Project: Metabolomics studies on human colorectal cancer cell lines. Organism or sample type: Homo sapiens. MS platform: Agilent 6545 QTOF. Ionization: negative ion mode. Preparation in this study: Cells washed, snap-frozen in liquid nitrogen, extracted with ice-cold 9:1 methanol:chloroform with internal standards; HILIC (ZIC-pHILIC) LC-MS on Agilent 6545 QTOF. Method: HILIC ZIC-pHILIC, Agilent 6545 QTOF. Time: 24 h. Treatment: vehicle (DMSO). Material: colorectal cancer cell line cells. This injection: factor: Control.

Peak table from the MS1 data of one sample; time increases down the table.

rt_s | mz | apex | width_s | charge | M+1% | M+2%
985 | 444.996 | 2.7e3 | 12 | - | - | -
985 | 353.100 | 2.7e3 | 41 | - | - | -
985 | 469.943 | 2.6e3 | 135 | - | - | -
985 | 320.028 | 2.4e3 | 27 | - | - | -
985 | 293.036 | 2.1e3 | 4 | - | - | -
986 | 166.023 | 7.2e3 | 20 | - | - | -
986 | 242.071 | 7.1e3 | 38 | - | - | -
986 | 417.210 | 3.4e3 | 30 | - | - | -
986 | 351.042 | 2.3e3 | 24 | - | - | -
986 | 374.092 | 2.1e3 | 26 | - | - | -
986 | 302.927 | 2.0e3 | 42 | - | - | -
986 | 240.162 | 1.9e3 | 7 | - | - | -
987 | 302.098 | 3.9e3 | 14 | - | - | -
987 | 391.092 | 2.2e3 | 26 | - | - | -
987 | 196.051 | 2.0e3 | 15 | - | - | -
987 | 491.079 | 2.0e3 | 20 | - | - | -
988 | 562.871 | 6.9e3 | 67 | - | - | -
988 | 311.168 | 5.6e3 | 37 | - | - | -
988 | 122.033 | 3.6e3 | 19 | - | - | -
988 | 282.034 | 3.6e3 | 45 | - | - | -
988 | 416.110 | 3.5e3 | 33 | - | - | -
988 | 223.170 | 2.8e3 | 61 | - | - | -
988 | 311.188 | 2.4e3 | 36 | - | - | -
988 | 416.087 | 5.6e3 | 48 | - | - | -
988 | 233.020 | 5.1e3 | 58 | - | - | -
988 | 325.204 | 2.6e3 | 26 | 3 | 56 | -
988 | 282.055 | 2.2e3 | 12 | - | - | -
988 | 300.140 | 2.0e3 | 18 | - | - | -
989 | 205.052 | 3.9e3 | 37 | - | - | -
989 | 60.019 | 2.7e3 | 51 | - | - | -
989 | 302.116 | 2.2e3 | 13 | - | - | -
989 | 344.999 | 2.1e3 | 8 | - | - | -
989 | 659.123 | 2.0e3 | 5 | - | - | -
990 | 342.024 | 2.6e3 | 23 | - | - | -
990 | 257.927 | 2.3e3 | 13 | - | - | -
990 | 333.071 | 3.7e3 | 20 | - | - | -
990 | 273.111 | 3.3e3 | 23 | - | - | -
990 | 116.035 | 2.1e3 | 19 | - | - | -
990 | 717.056 | 2.0e3 | 20 | - | - | -
991 | 228.098 | 9.2e3 | 19 | 1 | 16 | -
991 | 162.065 | 3.4e3 | 27 | - | - | -
991 | 326.037 | 3.3e3 | 19 | - | - | -
991 | 329.117 | 2.5e3 | 38 | - | - | -
991 | 483.734 | 2.4e3 | 18 | - | - | -
991 | 723.064 | 2.2e3 | 9 | - | - | -
991 | 634.073 | 2.1e3 | 20 | - | - | -
992 | 143.061 | 7.6e3 | 20 | - | - | -
992 | 333.050 | 6.3e3 | 21 | - | - | -
992 | 417.186 | 5.8e3 | 28 | - | - | -
992 | 252.014 | 2.7e3 | 16 | - | - | -
992 | 436.084 | 2.7e3 | 16 | - | - | -
992 | 339.925 | 2.4e3 | 34 | - | - | -
992 | 366.039 | 2.4e3 | 20 | - | - | -
992 | 366.012 | 2.3e3 | 22 | - | - | -
992 | 488.025 | 2.3e3 | 16 | - | - | -
992 | 477.728 | 2.0e3 | 34 | - | - | -
992 | 354.078 | 1.9e3 | 33 | - | - | -
992 | 350.060 | 6.1e3 | 26 | - | - | -
992 | 701.086 | 5.1e3 | 20 | - | - | -
992 | 325.183 | 4.8e3 | 44 | - | - | -
992 | 680.106 | 3.5e3 | 20 | 1 | 61 | -
992 | 330.056 | 2.7e3 | 24 | - | - | -
992 | 302.042 | 2.2e3 | 19 | - | - | -
992 | 360.031 | 2.0e3 | 26 | - | - | -
992 | 201.040 | 2.0e3 | 24 | - | - | -
992 | 171.077 | 2.0e3 | 25 | - | - | -
993 | 372.021 | 5.3e3 | 24 | - | - | -
993 | 321.107 | 4.8e3 | 15 | - | - | -
993 | 254.097 | 4.3e3 | 20 | - | - | -
993 | 344.037 | 3.6e3 | 20 | - | - | -
993 | 1008.165 | 3.2e3 | 14 | 1 | 55 | -
993 | 463.090 | 3.0e3 | 22 | - | - | -
993 | 167.045 | 2.6e3 | 16 | - | - | -
993 | 410.048 | 2.2e3 | 22 | - | - | -
993 | 238.996 | 2.0e3 | 15 | - | - | -
994 | 368.108 | 5.7e3 | 45 | - | - | -
994 | 144.065 | 4.5e3 | 22 | - | - | -
994 | 228.117 | 4.3e3 | 20 | - | - | -
994 | 1030.147 | 3.8e3 | 15 | - | - | -
994 | 418.098 | 3.3e3 | 16 | - | - | -
994 | 438.982 | 2.7e3 | 24 | - | - | -
994 | 603.984 | 2.3e3 | 11 | - | - | -
994 | 469.092 | 2.1e3 | 15 | - | - | -
994 | 265.019 | 5.0e3 | 17 | - | - | -
994 | 210.088 | 4.5e3 | 20 | - | - | -
994 | 155.083 | 3.7e3 | 18 | - | - | -
994 | 964.202 | 3.6e3 | 14 | 1 | 45 | 35
994 | 153.067 | 3.2e3 | 16 | - | - | -
994 | 181.061 | 3.0e3 | 21 | - | - | -
994 | 265.038 | 2.8e3 | 16 | - | - | -
994 | 695.077 | 2.6e3 | 16 | - | - | -
994 | 310.077 | 2.6e3 | 18 | - | - | -
994 | 86.024 | 2.6e3 | 21 | - | - | -
994 | 115.051 | 2.4e3 | 18 | - | - | -
995 | 366.107 | 8.9e3 | 44 | - | - | -
995 | 99.046 | 8.8e3 | 21 | - | - | -
995 | 366.130 | 4.8e3 | 23 | - | - | -
995 | 986.184 | 4.1e3 | 14 | 1 | 43 | -
995 | 243.081 | 3.5e3 | 22 | - | - | -
995 | 262.086 | 3.3e3 | 20 | - | - | -
995 | 284.031 | 2.3e3 | 30 | - | - | -
995 | 232.083 | 2.1e3 | 13 | - | - | -
995 | 680.133 | 2.0e3 | 11 | - | - | -
995 | 226.082 | 1.9e3 | 19 | - | - | -
996 | 260.088 | 7.6e3 | 19 | - | - | -
996 | 636.142 | 6.3e3 | 16 | 1 | 65 | 19
996 | 243.061 | 5.9e3 | 18 | - | - | -
996 | 360.009 | 3.7e3 | 24 | - | - | -
996 | 260.107 | 3.2e3 | 18 | - | - | -
996 | 185.056 | 2.3e3 | 20 | - | - | -
996 | 673.095 | 2.1e3 | 18 | - | - | -
996 | 723.067 | 2.1e3 | 22 | - | - | -
996 | 152.535 | 2.0e3 | 20 | - | - | -
996 | 99.057 | 7.4e3 | 20 | - | - | -
996 | 283.048 | 6.7e3 | 34 | - | - | -
996 | 284.035 | 2.6e3 | 5 | - | - | -
996 | 372.042 | 2.6e3 | 27 | - | - | -
997 | 361.028 | 6.9e3 | 26 | - | - | -
997 | 261.090 | 6.4e3 | 17 | - | - | -
997 | 329.060 | 6.3e3 | 23 | - | - | -
997 | 160.007 | 5.7e3 | 17 | - | - | -
997 | 288.085 | 5.6e3 | 20 | - | - | -
997 | 329.088 | 4.7e3 | 30 | - | - | -
997 | 198.088 | 3.9e3 | 16 | - | - | -
997 | 160.023 | 3.3e3 | 19 | - | - | -
997 | 141.068 | 3.3e3 | 18 | - | - | -
997 | 184.109 | 2.7e3 | 17 | - | - | -
997 | 297.152 | 2.1e3 | 37 | - | - | -
998 | 337.925 | 5.3e3 | 57 | - | - | -
998 | 170.998 | 4.9e3 | 20 | - | - | -
998 | 197.056 | 3.3e3 | 20 | - | - | -
998 | 210.105 | 2.9e3 | 16 | - | - | -
998 | 254.077 | 7.9e3 | 19 | 1 | 20 | -
998 | 204.053 | 4.1e3 | 16 | - | - | -
998 | 267.160 | 2.6e3 | 64 | - | - | -
998 | 529.043 | 2.4e3 | 16 | - | - | -
998 | 547.166 | 2.3e3 | 22 | - | - | -
998 | 659.119 | 2.1e3 | 12 | - | - | -
998 | 289.067 | 1.9e3 | 20 | - | - | -
999 | 242.098 | 3.1e3 | 8 | - | - | -
999 | 182.078 | 2.8e3 | 3 | - | - | -
1000 | 144.046 | 4.3e3 | 44 | - | - | -
1000 | 233.039 | 2.9e3 | 45 | - | - | -
1000 | 238.127 | 2.8e3 | 51 | - | - | -
1000 | 362.008 | 2.6e3 | 25 | - | - | -
1000 | 87.057 | 2.5e3 | 18 | - | - | -
1000 | 95.953 | 2.4e3 | 18 | - | - | -
1000 | 216.098 | 2.3e3 | 22 | - | - | -
1000 | 282.054 | 1.9e3 | 23 | - | - | -
1001 | 862.168 | 2.2e3 | 11 | - | - | -
1001 | 199.072 | 2.1e3 | 20 | - | - | -
1001 | 139.999 | 1.9e3 | 18 | - | - | -
1002 | 130.062 | 3.2e3 | 25 | - | - | -
1002 | 840.185 | 2.4e3 | 9 | - | - | -
1002 | 818.203 | 2.4e3 | 11 | - | - | -
1003 | 175.025 | 2.8e3 | 16 | - | - | -
1003 | 1005.008 | 2.6e3 | 576 | - | - | -
1004 | 71.024 | 7.5e3 | 45 | - | - | -
1004 | 359.119 | 4.6e3 | 37 | - | - | -
1004 | 468.127 | 3.2e3 | 16 | - | - | -
1004 | 359.140 | 2.4e3 | 7 | - | - | -
1004 | 603.986 | 2.2e3 | 11 | - | - | -
1004 | 118.980 | 2.0e3 | 22 | - | - | -
1004 | 113.037 | 7.4e3 | 61 | - | - | -
1004 | 511.122 | 4.4e3 | 11 | - | - | -
1005 | 111.001 | 3.7e3 | 17 | - | - | -
1005 | 489.141 | 3.2e3 | 11 | - | - | -
1005 | 533.104 | 2.7e3 | 13 | - | - | -
1005 | 83.014 | 2.2e3 | 7 | - | - | -
1005 | 344.998 | 2.2e3 | 20 | - | - | -
1005 | 203.055 | 2.1e3 | 32 | - | - | -
1005 | 110.985 | 1.9e3 | 16 | - | - | -
1006 | 101.037 | 5.5e3 | 41 | - | - | -
1006 | 247.453 | 2.0e3 | 10 | - | - | -
1006 | 148.991 | 2.1e3 | 15 | - | - | -
1007 | 60.994 | 5.0e3 | 20 | - | - | -
1008 | 118.952 | 2.9e3 | 9 | - | - | -
1008 | 61.004 | 2.7e3 | 19 | - | - | -
1008 | 85.030 | 6.8e3 | 62 | - | - | -
1008 | 95.992 | 5.9e3 | 128 | - | - | -
1008 | 167.036 | 5.8e3 | 10 | - | - | -
1008 | 242.961 | 3.7e3 | 213 | - | - | -
1008 | 281.002 | 2.9e3 | 45 | - | - | -
1008 | 444.995 | 2.7e3 | 11 | - | - | -
1009 | 123.993 | 4.9e3 | 22 | - | - | -
1009 | 85.041 | 3.6e3 | 60 | - | - | -
1009 | 243.058 | 2.1e3 | 7 | - | - | -
1010 | 245.061 | 2.1e3 | 18 | - | - | -
1011 | 122.999 | 4.7e3 | 16 | - | - | -
1011 | 320.029 | 2.9e3 | 12 | - | - | -
1012 | 180.952 | 3.1e3 | 20 | - | - | -
1012 | 189.037 | 2.9e3 | 22 | - | - | -
1013 | 143.034 | 3.6e3 | 7 | - | - | -
1013 | 326.030 | 2.6e3 | 11 | - | - | -
1013 | 494.995 | 2.0e3 | 11 | - | - | -
1013 | 373.082 | 2.8e3 | 139 | - | - | -
1014 | 244.077 | 8.5e3 | 20 | - | - | -
1014 | 327.111 | 3.7e3 | 7 | - | - | -
1014 | 152.012 | 3.2e3 | 19 | - | - | -
1015 | 191.056 | 7.1e3 | 21 | - | - | -
